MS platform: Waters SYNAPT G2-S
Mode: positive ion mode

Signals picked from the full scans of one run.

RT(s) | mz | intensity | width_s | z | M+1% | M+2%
1140 | 467.321 | 3.4e2 | 7 | - | - | -
1140 | 273.260 | 3.4e2 | 3 | - | - | -
1140 | 375.258 | 4.5e2 | 2 | - | - | -
1140 | 404.806 | 4.1e2 | 1 | - | - | -
1140 | 341.271 | 6.4e2 | 3 | - | - | -
1140 | 381.799 | 5.3e2 | 5 | - | - | -
1140 | 510.835 | 3.5e2 | 3 | - | - | -
1141 | 551.387 | 5.7e2 | 9 | - | - | -
1141 | 452.820 | 5.4e2 | 4 | - | - | -
1141 | 657.216 | 5.3e2 | 1 | - | - | -
1141 | 403.140 | 3.5e2 | 4 | - | - | -
1141 | 326.244 | 6.5e2 | 2 | - | - | -
1141 | 487.326 | 3.7e2 | 7 | - | - | -
1141 | 427.291 | 3.5e2 | 3 | - | - | -
1141 | 373.754 | 3.5e2 | 2 | - | - | -
1142 | 606.476 | 3.4e2 | 3 | - | - | -
1142 | 368.262 | 4.4e2 | 1 | - | - | -
1143 | 451.347 | 5.5e2 | 4 | - | - | -
1143 | 528.881 | 4.3e2 | 4 | - | - | -
1143 | 530.381 | 4.1e2 | 6 | 2 | 40 | -
1143 | 419.222 | 3.7e2 | 4 | - | - | -
1143 | 488.353 | 4.5e2 | 4 | - | - | -
1143 | 544.302 | 4.2e2 | 3 | - | - | -
1143 | 723.368 | 3.6e2 | 11 | - | - | -
1143 | 338.968 | 3.5e2 | 4 | - | - | -
1143 | 481.321 | 5.5e2 | 5 | - | - | -
1143 | 441.310 | 4.1e2 | 5 | - | - | -
1143 | 506.846 | 3.9e2 | 9 | 2 | 54 | -
1144 | 240.232 | 4.2e2 | 3 | - | - | -
1144 | 550.328 | 3.4e2 | 4 | - | - | -
1144 | 395.102 | 6.7e2 | 4 | - | - | -
1144 | 347.274 | 5.2e2 | 2 | - | - | -
1144 | 282.052 | 5.2e2 | 10 | - | - | -
1144 | 370.295 | 3.8e2 | 12 | - | - | -
1144 | 443.299 | 3.5e2 | 5 | - | - | -
1145 | 504.322 | 4.1e2 | 12 | - | - | -
1145 | 499.296 | 4.1e2 | 7 | - | - | -
1145 | 466.782 | 3.9e2 | 4 | - | - | -
1146 | 565.351 | 3.9e2 | 4 | - | - | -
1146 | 427.072 | 3.5e2 | 9 | - | - | -
1146 | 544.307 | 4.5e2 | 14 | - | - | -
1146 | 270.316 | 4.4e2 | 6 | - | - | -
1146 | 372.106 | 4.2e2 | 5 | - | - | -
1146 | 425.305 | 3.8e2 | 6 | - | - | -
1148 | 545.341 | 4.8e2 | 3 | - | - | -
1148 | 537.380 | 5.3e2 | 5 | - | - | -
1148 | 398.374 | 4.5e2 | 5 | - | - | -
1148 | 503.322 | 4.2e2 | 4 | - | - | -
1148 | 637.447 | 3.5e2 | 3 | - | - | -
1148 | 407.222 | 6.9e2 | 4 | - | - | -
1148 | 491.327 | 4.2e2 | 6 | - | - | -
1148 | 434.232 | 4.1e2 | 4 | - | - | -
1148 | 427.407 | 3.6e2 | 6 | - | - | -
1148 | 341.272 | 6.5e2 | 8 | - | - | -
1148 | 545.351 | 4.9e2 | 5 | - | - | -
1148 | 451.351 | 4.6e2 | 3 | - | - | -
1148 | 307.312 | 3.7e2 | 12 | - | - | -
1148 | 308.271 | 5.8e2 | 3 | - | - | -
1149 | 551.321 | 4.4e2 | 4 | - | - | -
1149 | 467.116 | 4.2e2 | 3 | - | - | -
1149 | 636.307 | 3.7e2 | 5 | - | - | -
1150 | 550.325 | 3.4e2 | 4 | - | - | -
1150 | 571.240 | 5.0e2 | 3 | - | - | -
1150 | 491.328 | 4.0e2 | 10 | - | - | -
1150 | 468.124 | 3.9e2 | 12 | - | - | -
1151 | 388.754 | 5.4e2 | 4 | 2 | 33 | -
1151 | 406.769 | 4.4e2 | 4 | - | - | -
1151 | 410.795 | 4.2e2 | 3 | - | - | -
1151 | 370.294 | 5.1e2 | 1 | - | - | -
1151 | 645.538 | 4.2e2 | 5 | 1 | 36 | -
1152 | 571.234 | 6.0e2 | 6 | - | - | -
1152 | 332.225 | 5.2e2 | 4 | - | - | -
1152 | 326.243 | 3.5e2 | 7 | - | - | -
1152 | 369.285 | 4.7e2 | 2 | - | - | -
1152 | 488.355 | 3.6e2 | 3 | - | - | -
1152 | 464.251 | 3.6e2 | 5 | - | - | -
1152 | 549.255 | 6.3e2 | 4 | - | - | -
1153 | 564.333 | 4.9e2 | 9 | - | - | -
1153 | 564.357 | 4.3e2 | 3 | - | - | -
1153 | 608.312 | 3.6e2 | 4 | - | - | -
1153 | 434.234 | 4.4e2 | 1 | - | - | -
1153 | 427.413 | 3.7e2 | 3 | - | - | -
1153 | 551.887 | 3.8e2 | 3 | - | - | -
1153 | 402.251 | 4.1e2 | 2 | - | - | -
1153 | 606.464 | 3.7e2 | 7 | - | - | -
1153 | 212.238 | 5.8e2 | 3 | - | - | -
1153 | 223.028 | 4.3e2 | 1 | - | - | -
1153 | 336.345 | 3.6e2 | 13 | - | - | -
1154 | 404.305 | 5.8e2 | 2 | - | - | -
1154 | 452.820 | 5.5e2 | 3 | - | - | -
1154 | 341.270 | 4.2e2 | 3 | - | - | -
1154 | 552.383 | 4.0e2 | 6 | - | - | -
1154 | 370.291 | 3.6e2 | 4 | - | - | -
1154 | 181.171 | 7.0e2 | 5 | - | - | -
1154 | 544.378 | 4.4e2 | 4 | - | - | -
1154 | 485.113 | 4.0e2 | 9 | - | - | -
1154 | 636.298 | 5.6e2 | 4 | - | - | -
1154 | 396.268 | 4.0e2 | 3 | - | - | -
1154 | 551.891 | 4.2e2 | 1 | - | - | -
1155 | 277.039 | 3.6e2 | 3 | - | - | -
1155 | 588.372 | 5.1e2 | 3 | - | - | -
1155 | 338.968 | 3.8e2 | 1 | - | - | -
1155 | 369.288 | 4.7e2 | 5 | - | - | -
1156 | 506.850 | 3.6e2 | 1 | - | - | -
1156 | 447.302 | 4.9e2 | 1 | - | - | -
1156 | 341.273 | 5.0e2 | 5 | - | - | -
1156 | 332.225 | 3.5e2 | 2 | - | - | -
1156 | 507.322 | 6.2e2 | 2 | - | - | -
1157 | 283.049 | 5.3e2 | 5 | - | - | -
1157 | 158.013 | 6.6e2 | 7 | - | - | -
1157 | 404.808 | 4.0e2 | 10 | - | - | -
1157 | 373.758 | 4.0e2 | 4 | - | - | -
1157 | 441.308 | 3.5e2 | 4 | - | - | -
1157 | 370.296 | 3.5e2 | 5 | - | - | -
1157 | 451.350 | 6.1e2 | 2 | - | - | -
1157 | 306.307 | 5.4e2 | 3 | - | - | -
1157 | 260.165 | 4.1e2 | 9 | - | - | -
1157 | 565.353 | 3.4e2 | 2 | - | - | -
1158 | 337.361 | 4.7e2 | 2 | - | - | -
1158 | 545.341 | 4.3e2 | 3 | - | - | -
1158 | 467.326 | 3.7e2 | 3 | - | - | -
1158 | 520.324 | 3.5e2 | 3 | 1 | 34 | -
1158 | 424.392 | 3.5e2 | 3 | - | - | -
1158 | 397.299 | 6.3e2 | 20 | - | - | -
1158 | 481.324 | 5.3e2 | 4 | - | - | -
1158 | 530.382 | 4.1e2 | 8 | 2 | 54 | -
1159 | 337.357 | 5.4e2 | 6 | - | - | -
1159 | 551.886 | 4.5e2 | 3 | - | - | -
1159 | 657.223 | 3.9e2 | 3 | - | - | -
1159 | 507.331 | 3.6e2 | 2 | - | - | -
1160 | 306.308 | 5.7e2 | 8 | - | - | -
1160 | 570.930 | 4.7e2 | 1 | - | - | -
1160 | 488.855 | 4.3e2 | 6 | - | - | -
1160 | 616.462 | 4.0e2 | 6 | - | - | -
1160 | 525.413 | 4.0e2 | 20 | - | - | -
1160 | 341.271 | 5.2e2 | 6 | - | - | -
1160 | 481.317 | 4.7e2 | 8 | - | - | -
1160 | 304.241 | 3.6e2 | 5 | - | - | -
1160 | 411.290 | 3.5e2 | 5 | - | - | -
1160 | 441.314 | 3.9e2 | 4 | - | - | -
1160 | 474.322 | 7.0e2 | 4 | 2 | 43 | -
1160 | 326.245 | 5.7e2 | 5 | - | - | -
1160 | 381.802 | 5.5e2 | 4 | 2 | 53 | -
1160 | 563.427 | 4.8e2 | 4 | - | - | -
1160 | 425.301 | 4.5e2 | 5 | - | - | -
1162 | 317.198 | 6.9e2 | 10 | 2 | 57 | -
1162 | 315.885 | 4.9e2 | 4 | - | - | -
1164 | 478.271 | 6.3e2 | 4 | - | - | -
1164 | 382.290 | 4.6e2 | 16 | - | - | -
1164 | 388.755 | 4.0e2 | 9 | - | - | -
1164 | 363.255 | 3.9e2 | 2 | - | - | -
1164 | 363.287 | 3.5e2 | 5 | - | - | -
1164 | 303.739 | 5.8e2 | 6 | - | - | -
1164 | 270.316 | 4.5e2 | 13 | - | - | -
1164 | 367.927 | 4.1e2 | 5 | 3 | 95 | -
1164 | 242.285 | 6.4e2 | 24 | - | - | -
1164 | 427.410 | 4.5e2 | 10 | - | - | -
1164 | 466.817 | 6.4e2 | 6 | 2 | 37 | -
1164 | 347.272 | 3.6e2 | 6 | - | - | -
1164 | 382.298 | 3.5e2 | 2 | - | - | -
1164 | 431.281 | 3.5e2 | 3 | - | - | -
1165 | 451.346 | 4.5e2 | 10 | - | - | -
1165 | 633.383 | 3.7e2 | 5 | - | - | -
1165 | 484.831 | 3.5e2 | 14 | - | - | -
1165 | 481.323 | 5.5e2 | 7 | - | - | -
1165 | 551.389 | 5.3e2 | 2 | - | - | -
1165 | 485.112 | 4.8e2 | 2 | - | - | -
1165 | 240.233 | 3.6e2 | 12 | - | - | -
1165 | 341.274 | 6.1e2 | 9 | - | - | -
1165 | 452.825 | 3.7e2 | 2 | - | - | -
1165 | 536.877 | 6.1e2 | 2 | - | - | -
1165 | 559.388 | 5.3e2 | 1 | - | - | -
1165 | 545.343 | 4.6e2 | 2 | - | - | -
1165 | 485.311 | 3.9e2 | 1 | - | - | -
1165 | 507.345 | 3.9e2 | 6 | - | - | -
1166 | 327.338 | 6.4e2 | 7 | - | - | -
1166 | 453.425 | 5.5e2 | 8 | - | - | -
1166 | 537.380 | 4.6e2 | 3 | - | - | -
1166 | 544.306 | 4.8e2 | 4 | - | - | -
1167 | 564.348 | 5.4e2 | 3 | - | - | -
1167 | 388.252 | 4.4e2 | 2 | - | - | -
1167 | 645.534 | 4.8e2 | 1 | - | - | -
1167 | 370.293 | 4.5e2 | 4 | - | - | -
1167 | 382.305 | 4.1e2 | 1 | - | - | -
1167 | 254.164 | 3.9e2 | 6 | - | - | -
1167 | 369.287 | 4.3e2 | 3 | - | - | -
1167 | 411.296 | 3.7e2 | 2 | - | - | -
1167 | 484.841 | 3.6e2 | 2 | - | - | -
1167 | 294.217 | 4.8e2 | 5 | - | - | -
1167 | 506.844 | 3.5e2 | 2 | - | - | -
1167 | 351.337 | 3.5e2 | 11 | - | - | -
1168 | 564.342 | 3.8e2 | 5 | - | - | -
1168 | 550.316 | 5.5e2 | 5 | 1 | 42 | -
1168 | 488.353 | 5.0e2 | 2 | - | - | -
1168 | 510.334 | 4.0e2 | 6 | - | - | -
1168 | 658.222 | 3.9e2 | 2 | - | - | -
1169 | 507.322 | 6.9e2 | 19 | 1 | 45 | -
1169 | 545.348 | 5.0e2 | 2 | - | - | -
1169 | 256.301 | 4.3e2 | 6 | - | - | -
1169 | 637.301 | 4.3e2 | 4 | - | - | -
1169 | 503.318 | 4.7e2 | 1 | - | - | -
1169 | 564.353 | 3.5e2 | 3 | - | - | -
1169 | 564.331 | 6.2e2 | 3 | - | - | -
1169 | 294.694 | 4.1e2 | 3 | - | - | -
1170 | 549.332 | 6.4e2 | 17 | - | - | -
1170 | 559.888 | 4.3e2 | 4 | 2 | 52 | -
1170 | 551.888 | 4.9e2 | 2 | - | - | -
1170 | 429.278 | 3.7e2 | 4 | - | - | -
1170 | 382.296 | 3.4e2 | 3 | - | - | -
1171 | 488.332 | 3.6e2 | 1 | - | - | -
1171 | 445.121 | 4.4e2 | 2 | - | - | -
1171 | 434.247 | 6.7e2 | 5 | 1 | 40 | -
1171 | 552.379 | 5.3e2 | 1 | - | - | -
1171 | 454.433 | 4.3e2 | 3 | - | - | -
1171 | 451.821 | 4.2e2 | 17 | - | - | -
1171 | 503.327 | 4.0e2 | 2 | - | - | -
1171 | 303.740 | 5.8e2 | 3 | - | - | -
1171 | 370.295 | 5.7e2 | 1 | - | - | -
1171 | 433.261 | 3.6e2 | 5 | - | - | -
1171 | 591.381 | 3.5e2 | 1 | - | - | -
1171 | 419.280 | 3.5e2 | 1 | - | - | -
1172 | 496.354 | 3.4e2 | 2 | - | - | -
1172 | 444.346 | 4.9e2 | 1 | - | - | -
1172 | 528.882 | 4.0e2 | 6 | - | - | -
1172 | 424.391 | 4.8e2 | 1 | - | - | -
1172 | 489.269 | 4.2e2 | 5 | - | - | -
1172 | 519.321 | 6.6e2 | 6 | - | - | -
1172 | 353.061 | 5.3e2 | 3 | - | - | -
1172 | 499.294 | 4.6e2 | 3 | - | - | -
1173 | 370.293 | 4.9e2 | 3 | - | - | -
1173 | 347.274 | 4.5e2 | 3 | - | - | -
1174 | 231.253 | 4.0e2 | 3 | - | - | -
1174 | 167.155 | 3.6e2 | 3 | - | - | -
1174 | 633.398 | 4.7e2 | 2 | - | - | -
1174 | 550.326 | 3.9e2 | 2 | - | - | -
1174 | 507.327 | 6.2e2 | 6 | - | - | -
1174 | 503.322 | 5.9e2 | 10 | - | - | -
1174 | 282.053 | 5.9e2 | 11 | - | - | -
1174 | 388.755 | 5.3e2 | 5 | - | - | -
1174 | 564.352 | 3.9e2 | 8 | - | - | -
1175 | 500.280 | 4.6e2 | 7 | - | - | -
1175 | 645.533 | 4.5e2 | 6 | - | - | -
1175 | 297.047 | 4.2e2 | 5 | - | - | -
1175 | 564.325 | 3.6e2 | 4 | - | - | -
1178 | 410.792 | 6.7e2 | 1 | - | - | -
1178 | 382.290 | 5.2e2 | 6 | - | - | -
1178 | 447.304 | 3.8e2 | 3 | - | - | -
1178 | 362.306 | 5.5e2 | 4 | - | - | -
1178 | 374.255 | 5.1e2 | 8 | - | - | -
1178 | 500.288 | 4.0e2 | 6 | - | - | -
1178 | 481.825 | 3.4e2 | 5 | - | - | -
1178 | 559.886 | 5.6e2 | 2 | - | - | -
1178 | 444.350 | 5.1e2 | 6 | - | - | -
1178 | 530.384 | 3.8e2 | 2 | - | - | -
1178 | 445.122 | 3.6e2 | 5 | - | - | -
1179 | 363.289 | 4.2e2 | 1 | - | - | -
1179 | 488.355 | 5.3e2 | 9 | - | - | -
1179 | 444.352 | 3.9e2 | 3 | - | - | -
1179 | 550.324 | 3.4e2 | 2 | - | - | -
1180 | 589.386 | 4.1e2 | 2 | - | - | -
1180 | 544.845 | 3.6e2 | 1 | - | - | -
1180 | 293.212 | 3.5e2 | 4 | - | - | -
1180 | 474.316 | 3.4e2 | 2 | - | - | -
1180 | 588.379 | 6.4e2 | 4 | - | - | -
1180 | 368.261 | 5.0e2 | 4 | - | - | -
1180 | 367.929 | 4.0e2 | 6 | - | - | -
1180 | 525.413 | 3.9e2 | 4 | - | - | -
1181 | 411.294 | 4.3e2 | 6 | - | - | -
1181 | 317.203 | 4.1e2 | 3 | - | - | -
1181 | 426.079 | 4.0e2 | 7 | - | - | -
1181 | 388.755 | 4.3e2 | 3 | - | - | -
1182 | 564.329 | 5.4e2 | 3 | - | - | -
1182 | 463.309 | 4.0e2 | 1 | - | - | -
1182 | 242.285 | 6.6e2 | 5 | - | - | -
1182 | 283.049 | 4.6e2 | 2 | - | - | -
1183 | 564.343 | 5.5e2 | 1 | - | - | -
1183 | 510.331 | 5.5e2 | 3 | - | - | -
1183 | 353.056 | 6.7e2 | 14 | 1 | 27 | -
1183 | 277.039 | 3.8e2 | 3 | - | - | -
1183 | 317.701 | 3.6e2 | 2 | - | - | -
1184 | 451.325 | 5.6e2 | 2 | - | - | -
1184 | 370.294 | 4.2e2 | 4 | - | - | -
1184 | 634.398 | 3.5e2 | 2 | - | - | -
1184 | 544.308 | 4.4e2 | 5 | - | - | -
1184 | 410.794 | 4.4e2 | 2 | - | - | -
1184 | 489.268 | 3.8e2 | 6 | - | - | -
1184 | 547.346 | 3.5e2 | 2 | - | - | -
1185 | 297.083 | 6.1e2 | 6 | - | - | -
1185 | 452.822 | 5.7e2 | 3 | - | - | -
1185 | 395.103 | 5.2e2 | 4 | - | - | -
1185 | 487.827 | 4.5e2 | 5 | - | - | -
1185 | 466.816 | 5.7e2 | 2 | - | - | -
1185 | 245.067 | 4.7e2 | 3 | - | - | -
1185 | 357.070 | 4.0e2 | 2 | - | - | -
1185 | 363.289 | 4.0e2 | 3 | - | - | -
1185 | 305.246 | 3.7e2 | 2 | - | - | -
1185 | 338.968 | 5.6e2 | 5 | - | - | -
1185 | 231.252 | 4.3e2 | 11 | - | - | -
1185 | 336.346 | 3.9e2 | 9 | - | - | -
1185 | 454.441 | 3.7e2 | 3 | - | - | -
1185 | 510.336 | 5.3e2 | 3 | 1 | 37 | -
1185 | 551.394 | 4.7e2 | 2 | - | - | -
1185 | 506.846 | 4.5e2 | 3 | 2 | 49 | -
1185 | 544.382 | 4.1e2 | 2 | 2 | 42 | -
1186 | 551.386 | 6.1e2 | 3 | - | - | -
1186 | 545.346 | 5.8e2 | 5 | - | - | -
1186 | 388.757 | 4.3e2 | 2 | - | - | -
1186 | 441.307 | 3.9e2 | 3 | - | - | -
1186 | 435.243 | 3.7e2 | 3 | - | - | -
1186 | 481.324 | 4.1e2 | 8 | - | - | -
1186 | 479.265 | 4.8e2 | 2 | - | - | -
1186 | 453.428 | 4.1e2 | 3 | - | - | -
1187 | 633.394 | 5.1e2 | 4 | - | - | -
1187 | 270.316 | 4.9e2 | 6 | - | - | -
1187 | 329.252 | 5.8e2 | 6 | - | - | -
1187 | 381.805 | 3.4e2 | 4 | - | - | -
1188 | 444.352 | 4.4e2 | 9 | - | - | -
1188 | 433.257 | 6.3e2 | 10 | - | - | -
1188 | 559.882 | 4.0e2 | 3 | - | - | -
1188 | 307.311 | 3.5e2 | 10 | - | - | -
1188 | 434.099 | 4.0e2 | 3 | - | - | -
1188 | 485.281 | 3.7e2 | 3 | - | - | -
1188 | 530.382 | 3.5e2 | 9 | - | - | -
1188 | 446.318 | 3.6e2 | 3 | - | - | -
1189 | 562.318 | 4.1e2 | 2 | - | - | -
1189 | 395.104 | 5.8e2 | 7 | - | - | -
1189 | 353.052 | 4.9e2 | 2 | - | - | -
1189 | 510.333 | 4.0e2 | 4 | - | - | -
1189 | 281.296 | 3.9e2 | 6 | - | - | -
1189 | 427.074 | 3.7e2 | 7 | - | - | -
1189 | 551.319 | 3.6e2 | 7 | - | - | -
1189 | 644.496 | 4.0e2 | 1 | - | - | -
1189 | 404.811 | 3.9e2 | 3 | - | - | -
1189 | 434.249 | 6.0e2 | 4 | - | - | -
1189 | 552.381 | 3.9e2 | 1 | 2 | 46 | -
1189 | 435.237 | 3.9e2 | 2 | - | - | -
1189 | 550.320 | 5.2e2 | 3 | - | - | -
1190 | 591.380 | 4.5e2 | 3 | - | - | -
1190 | 500.280 | 4.5e2 | 8 | - | - | -
1190 | 337.358 | 4.9e2 | 2 | - | - | -
1190 | 452.818 | 3.9e2 | 4 | - | - | -
1190 | 429.090 | 3.8e2 | 2 | - | - | -
1190 | 529.383 | 3.4e2 | 3 | - | - | -
1190 | 467.317 | 3.5e2 | 4 | - | - | -
1191 | 373.129 | 3.6e2 | 3 | - | - | -
1191 | 475.247 | 4.3e2 | 10 | - | - | -
1191 | 528.882 | 4.0e2 | 4 | - | - | -
1191 | 537.382 | 3.8e2 | 7 | - | - | -
1192 | 158.013 | 6.5e2 | 15 | - | - | -
1192 | 242.285 | 5.5e2 | 13 | - | - | -
1192 | 382.302 | 3.5e2 | 11 | - | - | -
1193 | 294.694 | 4.0e2 | 5 | - | - | -
1193 | 424.391 | 3.4e2 | 9 | - | - | -
1194 | 337.360 | 4.5e2 | 4 | - | - | -
1194 | 332.228 | 5.1e2 | 8 | - | - | -
1195 | 637.454 | 3.9e2 | 3 | - | - | -
1195 | 373.759 | 4.1e2 | 10 | - | - | -
1195 | 537.377 | 3.6e2 | 10 | - | - | -
1195 | 374.256 | 5.3e2 | 3 | - | - | -
1195 | 510.837 | 4.5e2 | 1 | - | - | -
1195 | 411.291 | 4.3e2 | 4 | - | - | -
1195 | 348.328 | 3.6e2 | 7 | - | - | -
1195 | 552.386 | 3.5e2 | 3 | 2 | 64 | -
1195 | 550.316 | 6.7e2 | 4 | - | - | -
1195 | 499.296 | 3.8e2 | 8 | - | - | -
1195 | 471.321 | 3.8e2 | 3 | - | - | -
1195 | 520.322 | 3.7e2 | 4 | - | - | -
1195 | 426.073 | 3.4e2 | 3 | - | - | -
1195 | 388.253 | 6.8e2 | 4 | - | - | -
1195 | 382.291 | 3.8e2 | 9 | - | - | -
1196 | 404.310 | 5.6e2 | 4 | - | - | -
1196 | 466.818 | 5.6e2 | 6 | 2 | 45 | -
1196 | 426.078 | 4.7e2 | 15 | - | - | -
1196 | 317.700 | 4.6e2 | 1 | - | - | -
1196 | 485.280 | 3.5e2 | 7 | - | - | -
1196 | 519.322 | 6.6e2 | 18 | - | - | -
1196 | 545.349 | 5.1e2 | 4 | - | - | -
1196 | 294.218 | 4.4e2 | 8 | - | - | -
1196 | 362.306 | 4.1e2 | 3 | - | - | -
1196 | 481.326 | 3.6e2 | 2 | - | - | -
1196 | 282.052 | 4.8e2 | 3 | - | - | -
1196 | 637.301 | 3.7e2 | 10 | 1 | 54 | -
1196 | 500.279 | 3.6e2 | 5 | - | - | -
1197 | 433.255 | 5.8e2 | 1 | - | - | -
1197 | 396.264 | 4.4e2 | 2 | - | - | -
1197 | 507.116 | 3.5e2 | 7 | - | - | -
1197 | 503.319 | 4.6e2 | 5 | - | - | -
1197 | 510.332 | 4.1e2 | 3 | - | - | -
1197 | 303.740 | 3.8e2 | 7 | - | - | -
1197 | 149.045 | 3.4e2 | 6 | - | - | -
1198 | 564.329 | 5.3e2 | 9 | 1 | 55 | -
1198 | 479.267 | 4.1e2 | 4 | - | - | -
1198 | 283.049 | 3.7e2 | 12 | - | - | -
1198 | 370.293 | 6.5e2 | 6 | - | - | -
1198 | 536.881 | 6.3e2 | 4 | - | - | -
1198 | 433.258 | 4.6e2 | 1 | - | - | -
1198 | 337.358 | 4.5e2 | 9 | - | - | -
1198 | 388.755 | 4.3e2 | 8 | - | - | -
1199 | 507.324 | 5.0e2 | 9 | - | - | -
1199 | 263.210 | 3.5e2 | 5 | - | - | -
